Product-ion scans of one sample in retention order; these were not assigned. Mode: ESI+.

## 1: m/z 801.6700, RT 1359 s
**LARGE, 30-100%** 184.024 / 185.019
**MEDIUM, 5-30%** 186.023 / 782.729 / 783.700

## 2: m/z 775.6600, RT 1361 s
**LARGE, 30-100%** 183.955
**MEDIUM, 5-30%** 184.952 / 185.963 / 757.546
**SMALL, 0-5%** 651.581 / 756.532

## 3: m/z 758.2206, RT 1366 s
**LARGE, 30-100%** 149.045 / 184.073 / 221.084 / 281.051 / 299.062 / 341.018 / 359.029 / 415.037
**MEDIUM, 5-30%** 147.066 / 207.032 / 225.043 / 239.095 / 285.009 / 326.965 / 344.976 / 355.070 / 429.088
**SMALL, 0-5%** 475.003

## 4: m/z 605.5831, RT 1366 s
**LARGE, 30-100%** 299.234 / 346.301 / 570.519 / 587.607 / 588.509
**MEDIUM, 5-30%** 264.276 / 265.257 / 300.372 / 569.551
**SMALL, 0-5%** 345.384

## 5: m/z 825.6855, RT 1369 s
**LARGE, 30-100%** 183.996 / 766.531
**MEDIUM, 5-30%** 765.571 / 795.783 / 807.607
**SMALL, 0-5%** 642.586 / 796.575

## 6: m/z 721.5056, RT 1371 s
**LARGE, 30-100%** 184.073
**MEDIUM, 5-30%** 158.163 / 244.280 / 316.368 / 389.031 / 553.163 / 570.530 / 590.440 / 594.031 / 645.523

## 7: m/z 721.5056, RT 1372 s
**LARGE, 30-100%** 596.505 / 597.409 / 661.369 / 686.472 / 702.582 / 703.526 / 704.499
**MEDIUM, 5-30%** 184.090 / 435.482 / 537.182 / 591.183 / 595.198 / 632.505 / 643.541 / 644.815 / 663.442 / 665.342 / 672.982

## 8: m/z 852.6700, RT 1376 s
**LARGE, 30-100%** 183.987 / 793.544
**MEDIUM, 5-30%** 184.958 / 186.005 / 792.483
**SMALL, 0-5%** 669.612

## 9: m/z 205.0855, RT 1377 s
**LARGE, 30-100%** 148.964
**MEDIUM, 5-30%** 104.080 / 105.084 / 135.142 / 161.127 / 163.099
**SMALL, 0-5%** 163.964 / 187.112

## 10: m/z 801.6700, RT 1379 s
**LARGE, 30-100%** 183.991
**MEDIUM, 5-30%** 184.955 / 186.035 / 782.636 / 783.596

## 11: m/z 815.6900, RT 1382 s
**LARGE, 30-100%** 184.028 / 185.031 / 797.633
**MEDIUM, 5-30%** 186.052 / 796.583
**SMALL, 0-5%** 691.640 / 798.555

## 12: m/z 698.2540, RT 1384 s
**LARGE, 30-100%** 149.045 / 221.084 / 225.043 / 281.051
**MEDIUM, 5-30%** 147.066 / 167.055 / 207.032 / 239.095 / 295.103 / 299.062 / 355.070 / 369.122
**SMALL, 0-5%** 209.012

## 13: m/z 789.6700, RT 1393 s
**LARGE, 30-100%** 183.986
**MEDIUM, 5-30%** 184.969 / 185.951 / 770.577 / 771.560

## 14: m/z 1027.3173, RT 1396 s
**LARGE, 30-100%** 237.079
**MEDIUM, 5-30%** 223.064 / 238.080 / 239.076
**SMALL, 0-5%** 163.061 / 207.069 / 311.098

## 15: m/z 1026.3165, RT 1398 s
**LARGE, 30-100%** 977.124
**MEDIUM, 5-30%** 236.991 / 755.105 / 976.234
**SMALL, 0-5%** 681.160

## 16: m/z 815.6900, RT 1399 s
**LARGE, 30-100%** 184.009
**MEDIUM, 5-30%** 185.020 / 185.996 / 797.690

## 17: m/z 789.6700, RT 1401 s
**LARGE, 30-100%** 183.979
**MEDIUM, 5-30%** 185.000 / 186.065 / 771.584
**SMALL, 0-5%** 770.633

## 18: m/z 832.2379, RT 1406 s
**LARGE, 30-100%** 149.045 / 221.084 / 281.051 / 299.062 / 355.070
**MEDIUM, 5-30%** 147.066 / 184.073 / 225.043 / 239.095 / 266.999 / 285.010 / 341.018 / 344.977 / 359.029 / 400.985 / 415.037 / 429.089 / 612.609

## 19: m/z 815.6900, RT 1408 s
**LARGE, 30-100%** 184.050
**MEDIUM, 5-30%** 185.065 / 186.028 / 797.657

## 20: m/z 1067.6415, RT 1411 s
**LARGE, 30-100%** 955.519 / 956.521
**MEDIUM, 5-30%** 899.457 / 900.461 / 1011.583
**SMALL, 0-5%** 843.395 / 1012.587

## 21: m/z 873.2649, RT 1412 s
**LARGE, 30-100%** 813.475 / 814.529 / 854.659
**MEDIUM, 5-30%** 309.354 / 690.577 / 701.509 / 748.553 / 826.713 / 836.751 / 837.836 / 843.633 / 855.657 / 856.617
**SMALL, 0-5%** 557.748 / 784.894 / 815.510 / 827.515 / 838.705

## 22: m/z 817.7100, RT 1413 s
**LARGE, 30-100%** 183.967
**MEDIUM, 5-30%** 184.965 / 186.031 / 799.577
**SMALL, 0-5%** 774.584 / 798.580

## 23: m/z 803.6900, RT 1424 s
**LARGE, 30-100%** 184.051
**MEDIUM, 5-30%** 185.029 / 784.634 / 785.664
**SMALL, 0-5%** 186.123

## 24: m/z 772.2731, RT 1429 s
**LARGE, 30-100%** 149.045 / 221.084 / 225.043 / 239.095 / 281.051
**MEDIUM, 5-30%** 147.066 / 184.073 / 207.032 / 295.103 / 299.062 / 355.070 / 369.122
**SMALL, 0-5%** 167.056 / 209.012

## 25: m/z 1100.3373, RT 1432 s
**LARGE, 30-100%** 237.079
**MEDIUM, 5-30%** 163.060 / 223.064 / 238.080 / 239.076 / 311.097
**SMALL, 0-5%** 207.069

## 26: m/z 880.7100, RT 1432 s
**LARGE, 30-100%** 183.966
**MEDIUM, 5-30%** 184.946 / 185.928
**SMALL, 0-5%** 593.420

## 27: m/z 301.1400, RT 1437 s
**LARGE, 30-100%** 301.143
**MEDIUM, 5-30%** 240.182 / 241.206 / 245.099 / 283.219
**SMALL, 0-5%** 99.958 / 135.137 / 136.962 / 188.957 / 199.165 / 206.086 / 211.165 / 213.202 / 223.248 / 227.146 / 242.217 / 255.275 / 284.148

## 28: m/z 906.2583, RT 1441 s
**LARGE, 30-100%** 149.045 / 184.073 / 221.084 / 225.043 / 281.051 / 299.062 / 341.018 / 355.070 / 359.029
**MEDIUM, 5-30%** 147.066 / 185.077 / 207.032 / 239.095 / 266.999 / 285.010 / 400.984 / 415.037 / 429.089

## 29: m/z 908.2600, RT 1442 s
**LARGE, 30-100%** 149.045 / 221.084 / 225.043 / 281.051 / 299.062 / 341.018 / 342.018 / 343.015 / 355.070 / 356.071 / 357.067 / 359.029 / 361.027 / 429.089
**MEDIUM, 5-30%** 147.065 / 285.010 / 360.029 / 431.086

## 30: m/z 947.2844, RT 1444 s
**LARGE, 30-100%** 695.464 / 811.162 / 861.517 / 884.621 / 887.566 / 888.770 / 898.016 / 910.871 / 911.623 / 928.669 / 929.591 / 930.741
**MEDIUM, 5-30%** 506.303 / 571.500 / 779.013 / 833.481 / 886.775 / 917.171

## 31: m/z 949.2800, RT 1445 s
**LARGE, 30-100%** 864.709 / 931.710 / 932.623
**MEDIUM, 5-30%** 415.275 / 441.342 / 648.561 / 689.875 / 800.603 / 821.978 / 837.501 / 852.615 / 863.662 / 888.451 / 889.437 / 890.754 / 910.642 / 913.575 / 940.555

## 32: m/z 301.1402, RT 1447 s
**LARGE, 30-100%** 240.219 / 283.089
**MEDIUM, 5-30%** 96.941 / 122.850 / 124.920 / 141.020 / 157.073 / 173.180 / 179.154 / 189.145 / 197.019 / 212.973 / 229.124 / 241.091 / 245.152 / 255.177 / 269.165 / 284.068

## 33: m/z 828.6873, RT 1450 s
**LARGE, 30-100%** 183.984
**MEDIUM, 5-30%** 798.785 / 799.618 / 810.642
**SMALL, 0-5%** 768.663 / 769.608

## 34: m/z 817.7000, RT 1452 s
**LARGE, 30-100%** 184.021 / 185.015
**MEDIUM, 5-30%** 185.983 / 799.667

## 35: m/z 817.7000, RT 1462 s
**LARGE, 30-100%** 184.028 / 185.039 / 799.669
**MEDIUM, 5-30%** 186.031
**SMALL, 0-5%** 817.707

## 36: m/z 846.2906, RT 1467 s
**LARGE, 30-100%** 149.045 / 221.084 / 225.043 / 281.051
**MEDIUM, 5-30%** 147.066 / 184.073 / 207.032 / 239.095 / 295.103 / 299.062 / 355.070 / 369.122
**SMALL, 0-5%** 167.056 / 209.011

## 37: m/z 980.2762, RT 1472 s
**LARGE, 30-100%** 149.045 / 221.084 / 225.043 / 281.051 / 285.009 / 299.062 / 341.017 / 355.070 / 359.029 / 415.037
**MEDIUM, 5-30%** 147.066 / 207.032 / 239.095 / 266.999 / 326.966 / 344.976 / 400.984 / 429.089

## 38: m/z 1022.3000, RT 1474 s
**LARGE, 30-100%** 464.505 / 603.368 / 713.385 / 886.152 / 891.926 / 937.635 / 962.566 / 985.709 / 1003.853 / 1004.793
**MEDIUM, 5-30%** 669.033 / 676.275 / 766.703 / 783.451 / 841.794 / 858.318 / 906.781 / 936.882

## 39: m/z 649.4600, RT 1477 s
**LARGE, 30-100%** 441.254 / 442.239 / 443.236 / 593.346
**MEDIUM, 5-30%** 347.205 / 348.165 / 385.177 / 386.156 / 387.228 / 444.192 / 592.376 / 594.331 / 631.673
**SMALL, 0-5%** 349.211 / 537.344 / 591.304

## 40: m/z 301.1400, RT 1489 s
**LARGE, 30-100%** 301.138
**MEDIUM, 5-30%** 151.006 / 240.277 / 284.231
**SMALL, 0-5%** 149.171 / 183.131 / 197.221 / 200.136 / 211.069 / 215.139 / 219.118 / 241.228 / 245.261 / 247.009 / 254.892 / 267.199 / 273.256 / 282.816

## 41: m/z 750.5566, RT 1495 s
**LARGE, 30-100%** 364.304 / 390.232 / 626.497 / 663.451 / 672.495 / 690.597 / 715.658 / 732.539 / 733.561
**MEDIUM, 5-30%** 361.269 / 609.485 / 687.444 / 689.399 / 692.512 / 714.698 / 720.206 / 731.697 / 741.304

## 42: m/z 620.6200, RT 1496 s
**LARGE, 30-100%** 264.269 / 265.272
**MEDIUM, 5-30%** 250.253 / 251.257 / 252.271 / 253.272 / 266.274 / 269.267 / 282.280 / 283.283 / 284.285 / 354.373 / 602.621
**SMALL, 0-5%** 254.276 / 268.264 / 355.378 / 601.611

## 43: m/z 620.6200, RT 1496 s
**LARGE, 30-100%** 264.279 / 265.281 / 601.625 / 602.605
**MEDIUM, 5-30%** 250.271 / 251.274 / 266.268 / 282.232 / 283.284 / 589.642 / 590.674 / 620.618
**SMALL, 0-5%** 252.267 / 354.354 / 355.399

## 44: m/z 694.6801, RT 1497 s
**LARGE, 30-100%** 676.567 / 677.454
**MEDIUM, 5-30%** 309.236 / 311.234 / 395.351 / 578.446 / 618.596 / 620.274 / 634.456 / 635.388 / 636.477 / 658.559 / 659.541 / 663.454 / 664.971
**SMALL, 0-5%** 609.253 / 637.326 / 639.357

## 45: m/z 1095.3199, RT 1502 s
**LARGE, 30-100%** 463.184 / 785.548 / 786.559 / 813.644 / 814.565 / 1006.928 / 1034.727 / 1036.138 / 1049.137 / 1076.963 / 1078.057
**MEDIUM, 5-30%** 402.302 / 430.230 / 937.932 / 1035.448 / 1037.890 / 1064.248 / 1078.906

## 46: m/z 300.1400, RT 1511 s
**LARGE, 30-100%** 240.218 / 254.168 / 282.331 / 283.207
**MEDIUM, 5-30%** 83.078 / 142.121 / 165.956 / 196.140 / 236.249 / 241.283 / 245.087 / 277.149
**SMALL, 0-5%** 105.076 / 128.126 / 137.140 / 158.003 / 163.126 / 281.728

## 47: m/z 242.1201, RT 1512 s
**LARGE, 30-100%** 182.082 / 224.114 / 225.239
**MEDIUM, 5-30%** 98.087 / 100.071 / 113.144 / 122.998 / 157.053 / 169.177 / 183.007 / 184.077 / 185.170 / 196.245 / 200.048 / 206.155 / 207.195
**SMALL, 0-5%** 114.025 / 136.992

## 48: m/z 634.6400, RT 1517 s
**LARGE, 30-100%** 264.227 / 265.215 / 616.568
**MEDIUM, 5-30%** 266.221 / 604.576 / 615.702
**SMALL, 0-5%** 283.201

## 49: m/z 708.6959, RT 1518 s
**LARGE, 30-100%** 632.567 / 650.592 / 690.449 / 691.342
**MEDIUM, 5-30%** 409.329 / 411.214 / 435.278 / 452.415 / 517.195 / 547.405 / 549.425 / 603.659 / 621.477 / 649.544 / 662.415 / 663.643 / 672.444 / 673.497

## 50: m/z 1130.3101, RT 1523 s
**LARGE, 30-100%** 149.045 / 221.084 / 225.043 / 281.051 / 299.062 / 341.018 / 355.070 / 356.071 / 357.068 / 359.029 / 429.089
**MEDIUM, 5-30%** 147.066 / 239.095 / 282.052 / 285.010 / 342.019 / 343.016 / 415.037

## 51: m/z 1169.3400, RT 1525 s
**LARGE, 30-100%** 1084.806 / 1109.057 / 1150.757 / 1151.879 / 1169.325
**MEDIUM, 5-30%** 756.829 / 819.759 / 855.693 / 879.887 / 908.890 / 910.961 / 1037.875 / 1107.076 / 1111.911 / 1115.893 / 1119.632 / 1123.131 / 1127.770

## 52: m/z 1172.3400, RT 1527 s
**LARGE, 30-100%** 835.563 / 881.947 / 919.596 / 982.006 / 996.114 / 1039.612 / 1111.953 / 1112.882 / 1138.459 / 1153.880 / 1154.876
**MEDIUM, 5-30%** 670.599 / 806.501 / 837.734 / 942.041 / 1110.505 / 1113.855 / 1116.096

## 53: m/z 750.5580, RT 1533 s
**LARGE, 30-100%** 364.156 / 432.275 / 453.355 / 477.311 / 575.430
**MEDIUM, 5-30%** 390.291 / 451.307 / 463.260 / 465.436 / 479.440 / 491.286 / 533.430 / 561.467 / 589.440 / 690.447 / 715.482 / 732.616 / 733.625

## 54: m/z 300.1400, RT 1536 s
**LARGE, 30-100%** 282.315 / 283.247
**MEDIUM, 5-30%** 74.028 / 114.028 / 150.124 / 167.877 / 169.009 / 180.020 / 200.023 / 240.066 / 241.985 / 246.186 / 254.164 / 280.097
**SMALL, 0-5%** 157.911 / 170.073 / 265.092

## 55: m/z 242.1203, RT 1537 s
**LARGE, 30-100%** 182.025 / 224.172 / 225.179
**MEDIUM, 5-30%** 98.103 / 130.167 / 166.100 / 169.095 / 170.127 / 181.028 / 183.171 / 196.210 / 197.104 / 199.025 / 200.220 / 206.199 / 213.915 / 222.227 / 223.155

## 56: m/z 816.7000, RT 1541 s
**LARGE, 30-100%** 799.657
**MEDIUM, 5-30%** 517.409 / 518.422 / 519.424 / 520.423 / 521.418 / 598.483 / 599.467 / 675.736 / 781.637 / 798.980 / 800.582
**SMALL, 0-5%** 184.083 / 597.416 / 600.500 / 601.462

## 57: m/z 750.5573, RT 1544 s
**LARGE, 30-100%** 453.310 / 477.311 / 575.382
**MEDIUM, 5-30%** 451.305 / 463.383 / 479.357 / 491.340 / 505.370 / 533.372 / 549.424 / 561.370 / 589.407 / 732.749 / 733.570
**SMALL, 0-5%** 263.118 / 465.289 / 493.368 / 715.532

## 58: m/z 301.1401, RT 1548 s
**LARGE, 30-100%** 240.255
**MEDIUM, 5-30%** 101.071 / 123.029 / 127.080 / 130.999 / 151.082 / 164.958 / 170.972 / 183.036 / 241.228 / 242.038 / 243.145 / 244.222 / 245.258 / 255.230 / 266.291 / 271.271 / 273.336

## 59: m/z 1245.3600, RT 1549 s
**LARGE, 30-100%** 1226.846 / 1227.777
**MEDIUM, 5-30%** 264.083 / 871.478 / 897.823 / 911.682 / 927.709 / 933.265 / 984.050 / 1000.638 / 1063.870 / 1072.854 / 1108.012 / 1112.909 / 1200.396 / 1204.713 / 1209.958 / 1215.036

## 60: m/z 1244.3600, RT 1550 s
**LARGE, 30-100%** 1225.907 / 1226.863
**MEDIUM, 5-30%** 637.396 / 839.613 / 895.752 / 994.312 / 1111.724 / 1166.956 / 1184.055 / 1184.804 / 1205.773 / 1206.772 / 1207.812 / 1218.478
**SMALL, 0-5%** 281.264 / 350.797 / 906.716 / 1046.892

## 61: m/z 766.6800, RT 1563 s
**LARGE, 30-100%** 467.348 / 468.335 / 469.328 / 492.344 / 493.317 / 549.405 / 576.450 / 577.423
**MEDIUM, 5-30%** 466.342 / 491.339 / 520.391 / 521.387 / 547.419 / 548.404 / 551.372 / 575.439 / 579.426 / 749.523

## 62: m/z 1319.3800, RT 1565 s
**LARGE, 30-100%** 803.040 / 964.793 / 1003.330 / 1100.530 / 1174.709 / 1185.882 / 1198.093 / 1202.049 / 1257.039 / 1258.450 / 1259.247 / 1259.891 / 1262.147 / 1276.228 / 1283.104 / 1294.603 / 1300.991 / 1301.834

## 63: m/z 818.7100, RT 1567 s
**LARGE, 30-100%** 601.392 / 801.529
**MEDIUM, 5-30%** 519.382 / 520.366 / 521.349 / 600.399 / 783.498
**SMALL, 0-5%** 518.357 / 522.435 / 523.369 / 599.397

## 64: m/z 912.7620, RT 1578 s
**LARGE, 30-100%** 184.074 / 601.521 / 893.652 / 911.200

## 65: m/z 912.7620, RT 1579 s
**LARGE, 30-100%** 601.475 / 895.579
**MEDIUM, 5-30%** 603.497 / 877.766
**SMALL, 0-5%** 599.479 / 613.500 / 852.806

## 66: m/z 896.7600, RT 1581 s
**LARGE, 30-100%** 879.622
**MEDIUM, 5-30%** 597.502 / 598.470 / 599.466 / 600.454 / 601.453 / 861.689 / 878.697

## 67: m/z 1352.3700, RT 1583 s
**LARGE, 30-100%** 340.940 / 354.948 / 428.957 / 429.989 / 431.021 / 503.007
**MEDIUM, 5-30%** 280.971 / 281.977 / 324.937 / 326.963 / 341.895 / 342.976 / 355.996 / 357.057 / 415.049 / 504.029 / 505.128 / 1319.107

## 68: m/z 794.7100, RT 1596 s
**LARGE, 30-100%** 495.418 / 496.401 / 497.393 / 520.387 / 521.368 / 548.436 / 549.412 / 576.445 / 577.446
**MEDIUM, 5-30%** 493.419 / 494.382 / 519.375 / 522.383 / 523.391 / 547.430 / 575.462 / 605.484 / 777.640

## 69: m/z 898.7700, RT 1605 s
**LARGE, 30-100%** 600.517 / 601.497 / 881.720
**MEDIUM, 5-30%** 599.521 / 880.861
**SMALL, 0-5%** 598.542 / 863.711

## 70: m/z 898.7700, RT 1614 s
**LARGE, 30-100%** 881.734
**MEDIUM, 5-30%** 598.492 / 599.502 / 600.505 / 601.493 / 602.507 / 603.495 / 863.693 / 880.880
**SMALL, 0-5%** 597.538

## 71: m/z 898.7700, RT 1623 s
**LARGE, 30-100%** 575.507 / 576.439 / 577.415 / 881.658
**MEDIUM, 5-30%** 599.458 / 600.444 / 601.425 / 624.430 / 625.417 / 863.644 / 880.770
**SMALL, 0-5%** 287.159 / 288.154 / 598.446 / 602.468 / 603.440 / 623.407

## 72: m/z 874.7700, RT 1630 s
**LARGE, 30-100%** 575.497 / 576.452 / 577.401 / 600.446 / 601.438 / 856.842 / 857.643
**MEDIUM, 5-30%** 573.499 / 574.469 / 599.469 / 602.451 / 603.427 / 839.638
**SMALL, 0-5%** 578.429

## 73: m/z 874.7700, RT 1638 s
**LARGE, 30-100%** 601.507 / 857.702
**MEDIUM, 5-30%** 574.533 / 575.514 / 576.517 / 577.509 / 578.520 / 579.524 / 599.528 / 600.512 / 839.756

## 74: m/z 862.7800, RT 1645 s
**LARGE, 30-100%** 562.486 / 563.464 / 564.465 / 565.451 / 577.461 / 588.449 / 589.457 / 602.501 / 603.476 / 845.696
**MEDIUM, 5-30%** 561.448 / 575.480 / 576.474 / 587.447 / 591.472 / 601.515 / 827.692 / 844.824

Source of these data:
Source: Homo sapiens
Instrument: LTQ Velos ETD
Study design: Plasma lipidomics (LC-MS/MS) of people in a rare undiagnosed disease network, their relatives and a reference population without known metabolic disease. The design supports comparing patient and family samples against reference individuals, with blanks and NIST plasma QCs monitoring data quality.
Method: LC-MS/MS lipidomics positive mode
Material: blood plasma
Clinical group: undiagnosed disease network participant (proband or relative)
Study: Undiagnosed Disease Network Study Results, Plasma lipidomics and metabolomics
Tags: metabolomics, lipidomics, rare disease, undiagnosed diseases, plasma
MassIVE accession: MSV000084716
